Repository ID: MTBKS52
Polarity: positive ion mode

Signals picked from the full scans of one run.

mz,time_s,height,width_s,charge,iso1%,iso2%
751.731,984,9.1e0,5,-,-,-
493.464,984,8.1e0,5,-,-,-
259.155,984,7.1e0,4,-,-,-
660.649,985,3.7e1,4,-,-,-
102.127,985,3.3e1,7,-,-,-
563.532,985,2.6e1,9,-,-,-
672.646,985,2.4e1,5,-,-,-
645.605,985,2.2e1,5,-,-,-
479.436,985,1.4e1,6,-,-,-
611.628,985,1.4e1,5,-,-,-
229.148,985,1.1e1,3,-,-,-
743.691,985,9.1e0,4,-,-,-
279.170,985,6.6e0,4,-,-,-
664.665,985,3.3e1,4,-,-,-
644.621,985,3.1e1,9,-,-,-
141.986,985,1.9e1,5,-,-,-
525.522,985,1.8e1,5,-,-,-
518.473,985,1.2e1,7,-,-,-
789.583,985,9.1e0,4,-,-,-
384.344,985,9.1e0,6,-,-,-
770.715,985,9.1e0,3,-,-,-
582.598,986,4.6e1,8,-,-,-
551.537,986,3.4e1,6,-,-,-
589.545,986,3.2e1,11,-,-,-
577.542,986,2.8e1,6,-,-,-
617.589,986,2.7e1,4,-,-,-
561.504,986,2.2e1,3,-,-,-
544.501,986,2.1e1,6,-,-,-
626.643,986,1.6e1,4,-,-,-
149.028,986,1.5e1,11,-,-,-
571.499,986,1.2e1,4,-,-,-
618.601,986,4.8e1,11,-,-,-
338.350,986,4.5e1,6,-,-,-
610.623,986,3.9e1,5,-,-,-
565.554,986,3.8e1,2,-,-,-
624.645,986,3.0e1,6,-,-,-
182.192,986,2.9e1,13,-,-,-
600.567,986,2.6e1,4,-,-,-
391.287,986,2.4e1,5,-,-,-
556.565,986,2.2e1,4,-,-,-
557.490,986,1.4e1,6,-,-,-
530.479,986,9.1e0,6,-,-,-
540.542,987,3.4e1,2,-,-,-
184.991,987,3.4e1,5,-,-,-
522.506,987,3.0e1,6,-,-,-
670.636,987,2.1e1,6,-,-,-
613.195,987,2.0e1,5,-,-,-
520.479,987,1.7e1,7,-,-,-
129.991,987,1.0e1,9,-,-,-
145.990,987,8.1e0,6,-,-,-
146.984,987,5.0e1,38,-,-,-
678.703,987,2.3e1,2,-,-,-
538.545,988,3.6e1,4,-,-,-
638.650,988,3.6e1,4,-,-,-
482.485,988,1.7e1,4,-,-,-
542.571,988,1.6e1,3,-,-,-
708.728,988,1.3e1,4,-,-,-
461.380,988,7.1e0,4,-,-,-
616.577,988,3.2e1,5,-,-,-
547.505,988,2.0e1,8,-,-,-
661.633,988,1.5e1,4,-,-,-
569.475,988,1.5e1,3,-,-,-
592.581,989,5.1e1,9,-,-,-
596.621,989,3.8e1,6,-,-,-
528.435,989,9.1e0,4,-,-,-
612.192,989,5.2e1,5,-,-,-
621.616,989,2.9e1,8,-,-,-
534.516,989,2.6e1,3,-,-,-
666.683,989,2.4e1,5,-,-,-
217.111,989,2.4e1,9,-,-,-
553.544,989,2.3e1,4,-,-,-
506.467,989,1.5e1,4,-,-,-
102.130,990,3.8e1,6,-,-,-
273.172,990,3.3e1,6,-,-,-
250.181,990,1.5e1,10,-,-,-
170.104,990,1.3e1,5,-,-,-
102.070,990,1.1e1,4,-,-,-
595.597,990,2.9e1,11,-,-,-
569.583,990,2.4e1,16,-,-,-
184.986,990,2.3e1,6,-,-,-
625.199,990,2.1e1,4,-,-,-
613.185,990,2.1e1,3,-,-,-
523.482,990,2.0e1,7,-,-,-
124.088,990,1.3e1,14,-,-,-
733.733,990,8.1e0,4,-,-,-
626.209,991,2.3e1,5,-,-,-
714.685,991,2.0e1,4,-,-,-
528.541,991,1.7e1,4,-,-,-
510.503,991,2.8e1,5,-,-,-
575.528,991,2.6e1,12,-,-,-
691.715,992,1.7e1,3,-,-,-
537.490,992,1.7e1,3,-,-,-
443.331,992,1.3e1,3,-,-,-
636.625,992,4.1e1,4,-,-,-
524.521,992,3.5e1,10,-,-,-
588.559,992,3.2e1,5,-,-,-
672.637,992,3.1e1,5,-,-,-
136.028,992,2.4e1,5,-,-,-
597.595,992,2.2e1,3,-,-,-
519.480,992,1.2e1,4,-,-,-
141.959,992,1.2e1,7,-,-,-
576.551,993,4.7e1,5,-,-,-
520.489,993,2.2e1,5,-,-,-
717.726,993,9.1e0,5,-,-,-
113.019,993,9.1e0,3,-,-,-
112.115,993,8.1e0,4,-,-,-
594.588,993,5.1e1,5,-,-,-
413.277,993,2.6e1,5,-,-,-
678.700,993,2.6e1,3,-,-,-
655.579,993,1.8e1,4,-,-,-
712.661,993,1.8e1,3,-,-,-
698.658,993,1.7e1,5,-,-,-
508.491,993,1.7e1,4,-,-,-
632.602,994,4.3e1,10,-,-,-
536.525,994,3.4e1,13,-,-,-
637.653,994,3.0e1,8,-,-,-
526.428,994,1.3e1,10,-,-,-
512.526,994,2.6e1,6,-,-,-
689.677,994,1.9e1,7,-,-,-
170.096,994,1.8e1,5,-,-,-
504.458,994,1.3e1,5,-,-,-
719.722,994,1.2e1,4,-,-,-
339.339,994,9.1e0,5,-,-,-
669.596,994,9.1e0,4,-,-,-
338.347,995,3.9e1,9,-,-,-
553.549,995,3.2e1,3,-,-,-
136.024,995,3.2e1,11,-,-,-
103.961,995,2.6e1,4,-,-,-
561.498,995,2.4e1,3,-,-,-
687.647,995,1.8e1,4,-,-,-
600.548,995,1.8e1,5,-,-,-
112.093,995,1.8e1,9,-,-,-
215.129,995,1.7e1,6,-,-,-
668.622,995,1.5e1,4,-,-,-
147.934,995,1.1e1,3,-,-,-
273.169,995,3.7e1,6,-,-,-
588.544,995,3.2e1,7,-,-,-
630.599,995,3.1e1,4,-,-,-
601.551,995,2.3e1,5,-,-,-
702.683,995,2.2e1,6,-,-,-
663.642,995,1.8e1,3,-,-,-
587.529,995,1.7e1,5,-,-,-
509.488,995,1.3e1,7,-,-,-
626.202,995,8.1e0,4,-,-,-
382.348,995,7.1e0,6,-,-,-
552.557,996,4.2e1,7,-,-,-
510.495,996,2.1e1,8,-,-,-
560.524,996,2.0e1,4,-,-,-
556.577,996,1.5e1,4,-,-,-
673.656,996,1.2e1,4,-,-,-
354.286,996,7.8e0,5,-,-,-
100.088,996,7.4e0,5,-,-,-
552.545,997,5.0e1,8,-,-,-
524.527,997,3.5e1,4,-,-,-
605.571,997,2.9e1,12,-,-,-
532.482,997,2.1e1,4,-,-,-
699.627,997,1.3e1,4,-,-,-
140.998,997,1.2e1,5,-,-,-
717.703,997,1.1e1,5,-,-,-
265.963,997,9.1e0,4,-,-,-
522.496,997,2.6e1,2,-,-,-
591.555,997,2.6e1,5,-,-,-
619.599,997,2.0e1,8,-,-,-
158.963,997,1.0e1,5,-,-,-
685.643,997,9.3e0,4,-,-,-
650.664,998,3.5e1,7,-,-,-
662.654,998,3.5e1,4,-,-,-
589.551,998,2.3e1,3,-,-,-
143.962,998,2.1e1,4,-,-,-
686.661,998,1.5e1,3,-,-,-
626.202,998,8.1e0,4,-,-,-
560.515,998,2.5e1,6,-,-,-
563.529,998,2.4e1,5,-,-,-
645.600,998,1.6e1,5,-,-,-
720.722,998,1.1e1,3,-,-,-
562.531,999,3.6e1,7,-,-,-
492.448,999,1.6e1,5,-,-,-
557.486,999,1.5e1,4,-,-,-
124.093,999,1.4e1,3,-,-,-
505.455,999,1.7e1,4,-,-,-
721.612,999,1.1e1,4,-,-,-
634.624,1000,3.8e1,3,-,-,-
565.544,1000,3.5e1,27,-,-,-
607.588,1000,2.4e1,4,-,-,-
103.957,1000,2.1e1,16,-,-,-
575.419,1000,8.1e0,3,-,-,-
644.612,1000,2.9e1,5,-,-,-
520.498,1000,2.0e1,5,-,-,-
528.545,1000,1.3e1,5,-,-,-
604.584,1001,4.4e1,7,-,-,-
614.541,1001,3.4e1,7,-,-,-
783.580,1001,2.3e1,4,-,-,-
549.511,1001,2.0e1,4,-,-,-
672.633,1001,1.9e1,7,-,-,-
574.537,1001,2.8e1,4,-,-,-
561.525,1001,2.5e1,5,-,-,-
649.651,1001,2.2e1,9,-,-,-
535.490,1001,1.7e1,6,-,-,-
573.515,1001,1.4e1,6,-,-,-
359.240,1001,1.3e1,6,-,-,-
676.660,1002,3.3e1,6,-,-,-
540.544,1002,2.9e1,3,-,-,-
670.619,1002,1.7e1,6,-,-,-
627.565,1002,1.7e1,5,-,-,-
583.493,1002,9.1e0,6,-,-,-
582.592,1002,4.6e1,9,-,-,-
563.523,1002,2.8e1,6,-,-,-
553.547,1002,2.5e1,11,-,-,-
706.726,1002,2.0e1,6,-,-,-
494.457,1002,1.6e1,5,-,-,-
102.092,1002,1.5e1,7,-,-,-
663.662,1002,1.5e1,4,-,-,-
199.184,1002,8.9e0,6,-,-,-
596.614,1003,4.1e1,3,-,-,-
624.636,1003,3.4e1,8,-,-,-
651.656,1003,2.5e1,6,-,-,-
690.690,1003,2.4e1,7,-,-,-
541.564,1003,1.4e1,5,-,-,-
518.462,1003,1.4e1,5,-,-,-
215.123,1003,1.4e1,4,-,-,-
525.518,1003,1.8e1,4,-,-,-
622.623,1004,4.2e1,11,-,-,-
273.174,1004,3.4e1,15,-,-,-
607.596,1004,3.3e1,5,-,-,-
595.597,1004,2.7e1,5,-,-,-
171.152,1004,1.1e1,3,-,-,-
502.442,1004,8.1e0,3,-,-,-
450.396,1004,7.1e0,7,-,-,-
566.569,1004,3.9e1,5,-,-,-
637.620,1004,2.5e1,3,-,-,-
656.611,1004,1.8e1,4,-,-,-
514.549,1005,1.1e1,5,-,-,-
662.646,1005,4.6e1,5,-,-,-
590.562,1005,4.3e1,9,-,-,-
550.538,1005,3.6e1,13,-,-,-
576.548,1005,3.2e1,8,-,-,-
601.551,1005,2.4e1,4,-,-,-
678.691,1005,2.3e1,11,-,-,-
545.471,1005,1.6e1,9,-,-,-
616.580,1006,3.8e1,11,-,-,-
102.087,1006,3.0e1,5,-,-,-
530.461,1006,1.6e1,6,-,-,-
443.339,1006,1.6e1,6,-,-,-
466.427,1006,1.2e1,4,-,-,-
648.643,1006,4.7e1,28,-,-,-
526.533,1006,2.7e1,4,-,-,-
587.523,1006,2.3e1,8,-,-,-
250.187,1006,1.6e1,6,-,-,-
495.460,1006,1.2e1,6,-,-,-
610.169,1006,1.0e1,5,-,-,-
620.614,1007,4.7e1,8,-,-,-
552.556,1007,4.2e1,4,-,-,-
636.647,1007,3.8e1,8,-,-,-
554.569,1007,3.5e1,5,-,-,-
522.508,1007,3.0e1,12,-,-,-
557.463,1007,1.9e1,10,-,-,-
185.114,1007,1.1e1,3,-,-,-
359.241,1007,9.1e0,2,-,-,-
600.551,1007,2.0e1,3,-,-,-
464.417,1007,6.1e0,4,-,-,-
549.511,1008,2.3e1,3,-,-,-
157.086,1008,1.2e1,7,-,-,-
582.602,1008,4.1e1,3,1,38,-
636.638,1008,4.0e1,5,-,-,-
670.636,1008,1.8e1,5,-,-,-
526.432,1008,1.2e1,4,-,-,-
437.357,1008,8.1e0,3,-,-,-
784.742,1008,7.1e0,6,-,-,-
182.193,1009,3.8e1,13,-,-,-
536.518,1009,3.5e1,15,-,-,-
541.121,1009,3.4e1,4,-,-,-
644.614,1009,2.7e1,8,-,-,-
641.573,1009,1.5e1,4,-,-,-
543.124,1009,8.1e0,2,-,-,-
646.624,1009,3.6e1,5,-,-,-
654.609,1009,2.3e1,3,-,-,-
631.594,1009,2.0e1,6,-,-,-
578.559,1010,5.0e1,11,-,-,-
634.617,1010,3.9e1,4,-,-,-
607.597,1010,2.8e1,3,-,-,-
512.514,1010,2.4e1,12,-,-,-
111.022,1010,2.4e1,8,-,-,-
520.490,1010,2.0e1,6,-,-,-
508.482,1010,2.0e1,11,-,-,-
643.617,1010,1.6e1,4,-,-,-
568.579,1010,4.0e1,10,-,-,-
146.985,1010,3.2e1,6,-,-,-
605.573,1010,2.8e1,4,-,-,-
588.544,1010,2.7e1,9,-,-,-
549.521,1010,2.3e1,3,-,-,-
639.646,1010,1.9e1,4,-,-,-
558.493,1010,1.9e1,4,-,-,-
511.516,1010,1.2e1,4,-,-,-
746.732,1010,1.1e1,3,-,-,-
514.529,1010,1.1e1,3,-,-,-
550.530,1011,4.6e1,7,-,-,-
579.554,1011,2.9e1,4,-,-,-
537.528,1011,2.2e1,3,-,-,-
573.515,1011,2.0e1,5,-,-,-
517.457,1011,1.7e1,5,-,-,-
712.676,1011,1.3e1,7,-,-,-
495.479,1011,9.1e0,3,-,-,-
538.529,1011,4.1e1,10,-,-,-
662.661,1011,4.0e1,7,-,-,-
635.633,1011,2.6e1,4,-,-,-
692.693,1011,2.0e1,6,-,-,-
640.578,1011,1.6e1,4,-,-,-
683.628,1011,1.1e1,5,-,-,-
724.666,1011,1.1e1,4,-,-,-
454.449,1011,7.1e0,5,-,-,-
564.544,1012,4.6e1,9,-,-,-
540.550,1012,3.1e1,17,-,-,-
672.648,1012,2.8e1,3,-,-,-
619.594,1012,2.7e1,5,-,-,-
595.597,1012,2.7e1,5,-,-,-
531.451,1012,2.4e1,6,-,-,-
523.499,1012,2.2e1,9,-,-,-
681.710,1012,1.4e1,6,-,-,-
105.952,1012,1.0e1,4,-,-,-
449.380,1012,8.1e0,7,-,-,-
393.309,1012,3.5e1,8,-,-,-
630.585,1012,2.8e1,5,-,-,-
533.479,1012,2.3e1,4,-,-,-
730.698,1012,1.2e1,5,-,-,-
566.573,1013,4.9e1,8,-,-,-
582.595,1013,3.7e1,9,-,-,-
609.613,1013,3.1e1,3,-,-,-
633.607,1013,2.9e1,7,-,-,-
567.567,1013,2.8e1,7,-,-,-
136.025,1013,2.5e1,16,-,-,-
686.637,1013,2.5e1,5,-,-,-
494.473,1013,2.0e1,6,-,-,-
392.286,1013,1.6e1,3,-,-,-
685.642,1013,1.5e1,5,-,-,-
602.551,1013,2.9e1,4,-,-,-
102.093,1013,2.3e1,7,-,-,-
525.513,1013,1.8e1,7,-,-,-
542.457,1013,1.3e1,5,-,-,-
501.413,1013,1.1e1,3,-,-,-
304.978,1013,6.4e0,6,-,-,-
549.508,1014,2.3e1,9,-,-,-
215.127,1014,1.8e1,11,-,-,-
124.091,1014,1.2e1,3,-,-,-
461.394,1014,8.5e0,5,-,-,-
652.661,1014,3.8e1,8,-,-,-
536.512,1014,3.2e1,7,-,-,-
678.679,1014,3.0e1,8,-,-,-
600.547,1014,2.8e1,3,-,-,-
519.462,1014,1.9e1,6,-,-,-
226.959,1014,1.5e1,7,-,-,-
643.590,1014,1.4e1,3,-,-,-
391.297,1015,4.7e1,6,-,-,-
591.560,1015,3.1e1,6,-,-,-
617.583,1015,2.6e1,3,-,-,-
589.532,1015,2.5e1,4,-,-,-
523.509,1015,1.8e1,5,-,-,-
495.477,1015,1.3e1,3,-,-,-
146.983,1015,3.1e1,3,-,-,-
535.489,1015,2.8e1,4,-,-,-
534.495,1015,2.6e1,11,-,-,-
647.624,1015,2.2e1,4,-,-,-
265.973,1015,1.6e1,6,-,-,-
105.961,1015,1.0e1,8,-,-,-
756.729,1015,8.1e0,6,-,-,-
674.656,1016,3.3e1,7,-,-,-
644.602,1016,2.4e1,6,-,-,-
542.563,1016,2.3e1,7,-,-,-
182.191,1016,3.5e1,8,-,-,-
526.534,1016,3.0e1,3,-,-,-
623.626,1016,2.5e1,3,-,-,-
598.629,1016,2.4e1,5,-,-,-
488.405,1016,9.7e0,6,-,-,-
630.594,1017,4.1e1,8,-,-,-
618.601,1017,4.1e1,5,-,-,-
631.613,1017,2.2e1,3,-,-,-
549.520,1017,1.9e1,5,-,-,-
570.479,1017,1.7e1,4,-,-,-
603.561,1017,2.3e1,4,-,-,-
663.665,1017,2.3e1,5,-,-,-
514.534,1017,1.1e1,6,-,-,-
531.379,1017,1.1e1,4,-,-,-
452.408,1017,1.1e1,5,-,-,-
621.610,1018,3.2e1,15,-,-,-
658.616,1018,2.8e1,6,-,-,-
605.570,1018,2.3e1,5,-,-,-
547.494,1018,1.4e1,3,-,-,-
606.606,1018,4.6e1,3,-,-,-
617.586,1018,2.1e1,5,-,-,-
124.086,1018,1.0e1,8,-,-,-
664.663,1019,3.5e1,3,-,-,-
251.185,1019,4.6e1,4,-,-,-
360.334,1019,3.7e1,4,-,-,-
539.425,1019,1.0e1,6,-,-,-
336.329,1019,9.1e0,5,-,-,-
251.191,1020,4.3e1,6,-,-,-
578.566,1020,4.3e1,2,-,-,-
175.151,1020,2.5e1,3,-,-,-
745.751,1020,9.1e0,7,-,-,-
193.160,1020,2.3e1,4,-,-,-
573.511,1020,2.1e1,4,-,-,-
